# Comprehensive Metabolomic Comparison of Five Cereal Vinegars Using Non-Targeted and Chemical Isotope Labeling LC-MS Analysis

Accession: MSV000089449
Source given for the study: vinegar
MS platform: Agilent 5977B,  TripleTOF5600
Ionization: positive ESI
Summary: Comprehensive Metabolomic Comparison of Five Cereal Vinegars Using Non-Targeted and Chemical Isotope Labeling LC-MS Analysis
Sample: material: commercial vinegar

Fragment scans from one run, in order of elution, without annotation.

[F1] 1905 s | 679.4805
- 89.0613; 38
- 124.0870; 14
- 134.0845; 23
- 165.0854; 31
- 177.1128; 40
- 178.1173; 26
- 291.2358; 83
- 292.2278; 57
- 292.2512; 27
- 485.8282; 28
- 574.4094; 31
- 662.4440; 316
- 662.4763; 107
- 679.4897; 999

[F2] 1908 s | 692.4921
- 55.0575; 68
- 73.0613; 26
- 147.0983; 405
- 455.3333; 324
- 675.4206; 237
- 675.4458; 513
- 675.4743; 237
- 692.4899; 999

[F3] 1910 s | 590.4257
- 89.0580; 169
- 121.0624; 88
- 133.0868; 221
- 163.1083; 95
- 177.1118; 164
- 221.1436; 73
- 247.2102; 58
- 253.1527; 79
- 265.1631; 60
- 291.2316; 577
- 447.2473; 183
- 447.2709; 183
- 573.3964; 999
- 573.4239; 325

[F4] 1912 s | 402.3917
- 88.0728; 33
- 283.2474; 26
- 283.2672; 124
- 340.3539; 215
- 340.3714; 29
- 358.3662; 88
- 366.3502; 149
- 384.1434; 31
- 402.3881; 999

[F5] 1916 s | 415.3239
- 71.0885; 72
- 91.0545; 171
- 119.0846; 999
- 121.0643; 94
- 133.0890; 99
- 165.0900; 242
- 166.0876; 110
- 257.2679; 110
- 271.1559; 70
- 272.1658; 395
- 291.2215; 58
- 295.1908; 515
- 295.2049; 191
- 369.2372; 131

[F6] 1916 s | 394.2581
- 57.0701; 226
- 279.0824; 999

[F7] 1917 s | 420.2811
- 71.0862; 45
- 72.0918; 137
- 85.1038; 50
- 86.1067; 100
- 149.0229; 713
- 150.0257; 186
- 379.1640; 210
- 420.2854; 999

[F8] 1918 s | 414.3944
- 89.0580; 176
- 121.0652; 298
- 133.0815; 151
- 165.0840; 96
- 165.0931; 132
- 177.1118; 124
- 185.1509; 267
- 209.1243; 108
- 256.2615; 299
- 271.1530; 999
- 291.2181; 127
- 369.1237; 179
- 397.2978; 335
- 414.3954; 608

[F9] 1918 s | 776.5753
- 89.0619; 76
- 133.0766; 8
- 133.0890; 55
- 177.1093; 88
- 221.1388; 33
- 591.3608; 312
- 776.5826; 999

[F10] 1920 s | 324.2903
- 55.0594; 41
- 62.0641; 181
- 67.0590; 30
- 82.9912; 34
- 125.9893; 62
- 149.0200; 595
- 153.0148; 46
- 173.0431; 218
- 201.0370; 209
- 201.0483; 378
- 279.0701; 123
- 279.0987; 999
- 306.2868; 161
- 307.2669; 129

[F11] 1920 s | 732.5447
- 89.0589; 207
- 133.0876; 251
- 177.1101; 215
- 221.1385; 56
- 265.1551; 41
- 371.2204; 96
- 547.3089; 422
- 547.3333; 999
- 715.4952; 67
- 715.5159; 200

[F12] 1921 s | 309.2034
- 85.0831; 376
- 105.0678; 835
- 109.0998; 425
- 147.8525; 743
- 154.0667; 253
- 267.1594; 999

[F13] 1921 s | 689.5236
- 89.0615; 44
- 133.0869; 62
- 177.1083; 41
- 460.2814; 50
- 503.3129; 156
- 504.3163; 365
- 689.5300; 999

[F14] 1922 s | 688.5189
- 73.0511; 36
- 89.0612; 95
- 133.0853; 89
- 177.1112; 146
- 223.0830; 36
- 265.1530; 68
- 282.0565; 20
- 503.3035; 314
- 503.3197; 40
- 503.3321; 13
- 686.3086; 31
- 688.5164; 999

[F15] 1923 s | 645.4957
- 89.0626; 48
- 133.0810; 37
- 133.0914; 58
- 177.1032; 76
- 177.1185; 28
- 178.1169; 52
- 221.1302; 32
- 372.2122; 41
- 459.2647; 214
- 459.3058; 31
- 460.2742; 217
- 460.2951; 115
- 628.4420; 72
- 645.4989; 999

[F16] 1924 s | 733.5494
- 87.0438; 17
- 89.0662; 31
- 133.0849; 83
- 177.1078; 64
- 265.1552; 19
- 460.2647; 128
- 504.2860; 13
- 548.3144; 84
- 548.3559; 154
- 733.5507; 999

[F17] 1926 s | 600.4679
- 87.0456; 11
- 89.0597; 235
- 133.0857; 243
- 177.1117; 154
- 221.1375; 59
- 309.1918; 46
- 327.1997; 26
- 371.2294; 25
- 397.2337; 12
- 415.2516; 999
- 564.5439; 28
- 583.4405; 35
- 598.5410; 21
- 600.4596; 913

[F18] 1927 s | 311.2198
- 109.1041; 50
- 110.0563; 25
- 147.0692; 29
- 207.0368; 102
- 221.0853; 70
- 311.2243; 999

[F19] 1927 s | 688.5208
- 87.0377; 11
- 89.0605; 74
- 133.0857; 164
- 177.1142; 47
- 221.1384; 9
- 265.1573; 67
- 341.0104; 54
- 353.2153; 22
- 433.0894; 49
- 459.2886; 13
- 503.2715; 26
- 503.3040; 414
- 688.5126; 999

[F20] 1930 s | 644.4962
- 89.0611; 275
- 133.0829; 35
- 133.0904; 139
- 175.0947; 40
- 177.1070; 20
- 177.1225; 60
- 459.2661; 999
- 459.3042; 32
- 644.5032; 669

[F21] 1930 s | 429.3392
- 69.0702; 72
- 320.3131; 642
- 321.3129; 151
- 338.3318; 207
- 338.3473; 80
- 338.3675; 259
- 429.3358; 999

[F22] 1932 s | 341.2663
- 77.0403; 217
- 152.0582; 877
- 165.0633; 141
- 165.0726; 212
- 167.0807; 284
- 228.0899; 332
- 229.0387; 999
- 247.0525; 519
- 341.2675; 915

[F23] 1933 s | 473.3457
- 147.0760; 71
- 301.2932; 34
- 319.2947; 35
- 379.1748; 76
- 473.3505; 999

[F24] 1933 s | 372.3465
- 73.0480; 244
- 74.0499; 124
- 88.0786; 126
- 223.9352; 118
- 248.9803; 135
- 249.9841; 159
- 250.9740; 189
- 251.9676; 669
- 266.0249; 113
- 266.9976; 380
- 267.9998; 999
- 282.0440; 197
- 355.1013; 161
- 356.0713; 609

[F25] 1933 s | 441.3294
- 89.0592; 65
- 133.0865; 80
- 212.2332; 470
- 230.2439; 316
- 256.2480; 999

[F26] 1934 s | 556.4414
- 89.0608; 134
- 133.0873; 317
- 177.1118; 219
- 221.1279; 24
- 221.1369; 49
- 239.1610; 33
- 283.1856; 18
- 327.1884; 58
- 353.2151; 20
- 371.2280; 999
- 539.4049; 99
- 539.4225; 58
- 556.4370; 606

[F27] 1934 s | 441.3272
- 89.0644; 84
- 133.0840; 514
- 256.2581; 999
- 256.2704; 143
- 283.1166; 300
- 383.3046; 262

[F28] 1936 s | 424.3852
- 89.0611; 270
- 133.0869; 317
- 151.0918; 65
- 177.1056; 307
- 195.1238; 59
- 221.9586; 79
- 239.1476; 999
- 278.0249; 35
- 337.1900; 78

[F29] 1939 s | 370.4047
- 73.0465; 32
- 121.0673; 22
- 202.2152; 26
- 227.1308; 65
- 230.2428; 38
- 250.9653; 74
- 266.9937; 159
- 267.0097; 59
- 281.0540; 48
- 324.3219; 26
- 325.3281; 150
- 329.2072; 26
- 355.0684; 78
- 370.4032; 999

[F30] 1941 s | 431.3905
- 301.1393; 38
- 311.2921; 317
- 312.2990; 999
- 431.3952; 728

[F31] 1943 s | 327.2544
- 77.0386; 197
- 80.9742; 34
- 98.9839; 999
- 151.0495; 46
- 152.0616; 759
- 153.0652; 139
- 168.0598; 242
- 184.8666; 152
- 215.0213; 794
- 251.0508; 296

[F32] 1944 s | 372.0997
- 73.0495; 334
- 222.9368; 146
- 223.9401; 122
- 248.9855; 296
- 249.9929; 245
- 250.9640; 194
- 251.9645; 375
- 266.0225; 120
- 266.9964; 427
- 268.0000; 999
- 282.0587; 480
- 355.1034; 185
- 356.0659; 154
- 356.0797; 476

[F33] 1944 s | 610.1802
- 73.0473; 47
- 147.0639; 104
- 207.0251; 62
- 221.0827; 202
- 248.9947; 32
- 250.9713; 42
- 267.0000; 193
- 281.0497; 191
- 324.9862; 55
- 326.9562; 70
- 355.0698; 999
- 400.9807; 269
- 415.0526; 103
- 577.1201; 39

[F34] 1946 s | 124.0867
- 53.0147; 34
- 57.9390; 467
- 57.9477; 144
- 64.9323; 152
- 66.0372; 115
- 78.0366; 167
- 80.0517; 84
- 81.0688; 85
- 83.0580; 430
- 83.9385; 173
- 107.0626; 146
- 124.0855; 999

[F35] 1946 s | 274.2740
- 57.0670; 12
- 57.0753; 6
- 70.0647; 22
- 71.0869; 13
- 77.0402; 28
- 86.0629; 15
- 88.0742; 40
- 128.0625; 45
- 154.0736; 20
- 171.0364; 14
- 173.0486; 104
- 201.0451; 527
- 256.2623; 156
- 274.2720; 999

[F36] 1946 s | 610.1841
- 73.0484; 85
- 147.0668; 93
- 221.0826; 289
- 265.0107; 29
- 266.9966; 514
- 281.0500; 257
- 326.9632; 187
- 355.0685; 999
- 384.9499; 35
- 384.9734; 46
- 400.9820; 283
- 415.0516; 108
- 489.0569; 39
- 610.1866; 657

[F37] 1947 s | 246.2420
- 56.0550; 158
- 70.0632; 44
- 70.0702; 177
- 93.0573; 153
- 93.0662; 102
- 228.1237; 999
- 228.2218; 320

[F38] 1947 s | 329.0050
- 80.9750; 236
- 98.9857; 999
- 129.0170; 90
- 174.9912; 278

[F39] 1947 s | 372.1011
- 73.0504; 393
- 74.0501; 137
- 111.0476; 73
- 129.0520; 86
- 133.0072; 143
- 223.9323; 124
- 249.9916; 338
- 250.9700; 131
- 251.9663; 611
- 266.0200; 113
- 267.0028; 350
- 268.0011; 999
- 269.9834; 68
- 356.0778; 728

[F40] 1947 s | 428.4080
- 57.0745; 11
- 199.1613; 128
- 199.1689; 43
- 227.2034; 250
- 228.2290; 297
- 246.2406; 166
- 256.2575; 169
- 428.4092; 999

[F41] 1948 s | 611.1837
- 73.0496; 105
- 221.0823; 183
- 222.0797; 148
- 266.0247; 191
- 267.0013; 430
- 268.0024; 267
- 281.0443; 216
- 282.0570; 275
- 340.0277; 130
- 355.0727; 472
- 356.0717; 999
- 385.9578; 115
- 416.0388; 143
- 578.1430; 197

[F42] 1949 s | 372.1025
- 73.0486; 321
- 74.0485; 222
- 178.9677; 168
- 207.0374; 136
- 223.9454; 212
- 248.9825; 149
- 250.9722; 386
- 251.9577; 312
- 251.9710; 336
- 266.9980; 321
- 268.0026; 999
- 282.0444; 158
- 286.0092; 133
- 356.0728; 193

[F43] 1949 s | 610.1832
- 147.0652; 84
- 221.0819; 216
- 266.9964; 320
- 281.0484; 190
- 326.9690; 43
- 341.0137; 52
- 355.0692; 999
- 384.9459; 43
- 384.9696; 60
- 400.9831; 183
- 415.0330; 44
- 415.0542; 44
- 577.1278; 94
- 610.1872; 672

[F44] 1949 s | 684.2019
- 147.0638; 65
- 207.0255; 114
- 221.0836; 226
- 265.0217; 52
- 266.9895; 88
- 267.0047; 52
- 281.0539; 127
- 295.0973; 44
- 326.9727; 46
- 341.0154; 812
- 355.0706; 338
- 400.9900; 127
- 429.0869; 776
- 684.2096; 999

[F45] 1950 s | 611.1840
- 73.0492; 179
- 221.0871; 313
- 250.9635; 143
- 265.0311; 122
- 267.0034; 430
- 268.0080; 185
- 281.0488; 517
- 282.0605; 227
- 326.9666; 163
- 327.9805; 150
- 355.0691; 609
- 356.0741; 878
- 401.9917; 226
- 611.1788; 999

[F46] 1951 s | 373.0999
- 73.0462; 162
- 192.9956; 72
- 250.9602; 82
- 250.9881; 272
- 252.9492; 205
- 252.9689; 287
- 265.0193; 56
- 266.9997; 351
- 268.0029; 56
- 268.9946; 999
- 283.0359; 116
- 283.0644; 58
- 357.0676; 487
- 357.0866; 65

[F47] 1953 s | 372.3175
- 73.0493; 245
- 111.0438; 151
- 129.0543; 122
- 193.9802; 100
- 223.9340; 215
- 249.9914; 170
- 250.9702; 114
- 251.9671; 527
- 266.0170; 205
- 266.9986; 176
- 267.9953; 999
- 282.0419; 331
- 282.0624; 181
- 356.0703; 542

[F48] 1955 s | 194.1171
- 51.0255; 39
- 55.0253; 71
- 58.0680; 110
- 59.0742; 42
- 77.0393; 455
- 79.0553; 146
- 107.0483; 826
- 135.0454; 999
- 148.0370; 67
- 194.1150; 514

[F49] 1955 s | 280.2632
- 57.0713; 29
- 65.0403; 86
- 77.0392; 133
- 93.0339; 79
- 109.0973; 20
- 121.0299; 242
- 122.0300; 215
- 126.9495; 43
- 149.0243; 979
- 150.0268; 999
- 173.0551; 50
- 201.0455; 188
- 202.0469; 224

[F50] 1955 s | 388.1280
- 73.0493; 161
- 129.0554; 51
- 133.0092; 47
- 192.9810; 46
- 248.9836; 65
- 250.9613; 370
- 265.0145; 100
- 265.0316; 67
- 266.9980; 855
- 268.9767; 101
- 281.0547; 158
- 285.0007; 55
- 355.0695; 999
- 371.0982; 118

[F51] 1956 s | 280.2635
- 57.0700; 30
- 65.0403; 88
- 66.0440; 44
- 77.0412; 65
- 78.0415; 35
- 91.0546; 28
- 97.1000; 29
- 121.0266; 240
- 122.0290; 66
- 149.0223; 893
- 150.0247; 999
- 173.0485; 26
- 201.0473; 358
- 202.0489; 147

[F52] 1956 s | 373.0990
- 73.0475; 410
- 73.0552; 80
- 208.9926; 459
- 238.9492; 145
- 250.9868; 242
- 251.9668; 149
- 252.9690; 691
- 266.9780; 77
- 267.0034; 230
- 267.9987; 231
- 268.9987; 999
- 283.0533; 336
- 355.0794; 177
- 357.0654; 400

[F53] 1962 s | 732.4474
- 105.0695; 156
- 133.0839; 134
- 221.1414; 108
- 251.1458; 69
- 265.1654; 65
- 413.3048; 177
- 477.2753; 63
- 507.2909; 448
- 507.3193; 130
- 547.3112; 68
- 567.3287; 138
- 611.3497; 832
- 715.4174; 896
- 732.4453; 999

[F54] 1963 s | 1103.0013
- 155.0695; 319
- 241.1046; 27
- 259.1184; 91
- 327.1515; 323
- 345.1510; 42
- 345.1720; 42
- 413.1807; 138
- 431.1987; 71
- 964.4488; 70
- 1033.4171; 36
- 1103.0066; 999

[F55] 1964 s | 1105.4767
- 69.0387; 70
- 155.0717; 163
- 241.0976; 85
- 241.1140; 113
- 281.1008; 92
- 345.1510; 169
- 557.2267; 43
- 729.3070; 148
- 1073.4421; 298
- 1105.4926; 999

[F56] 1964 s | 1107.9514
- 367.1341; 82
- 471.2013; 46
- 625.2727; 107
- 883.3215; 63
- 1107.9530; 999

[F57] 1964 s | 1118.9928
- 453.1574; 750
- 453.1859; 999

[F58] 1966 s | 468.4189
- 70.0691; 47
- 81.0722; 50
- 83.0884; 38
- 89.0617; 73
- 95.0852; 95
- 107.0922; 58
- 109.0979; 66
- 121.1038; 123
- 133.0850; 113
- 147.1113; 68
- 257.2475; 45
- 283.1746; 377
- 451.3466; 89
- 468.4161; 999

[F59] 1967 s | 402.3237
- 95.0858; 55
- 127.1164; 21
- 184.8912; 25
- 283.2564; 999

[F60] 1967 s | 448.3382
- 89.0665; 187
- 129.0123; 272
- 139.0013; 448
- 149.0216; 999
- 150.0303; 162
- 185.0721; 405
- 217.0318; 292
- 259.1512; 160
- 273.0954; 355
- 285.2392; 726
- 344.0243; 123
- 413.0826; 202
- 413.2849; 269
- 448.3423; 525
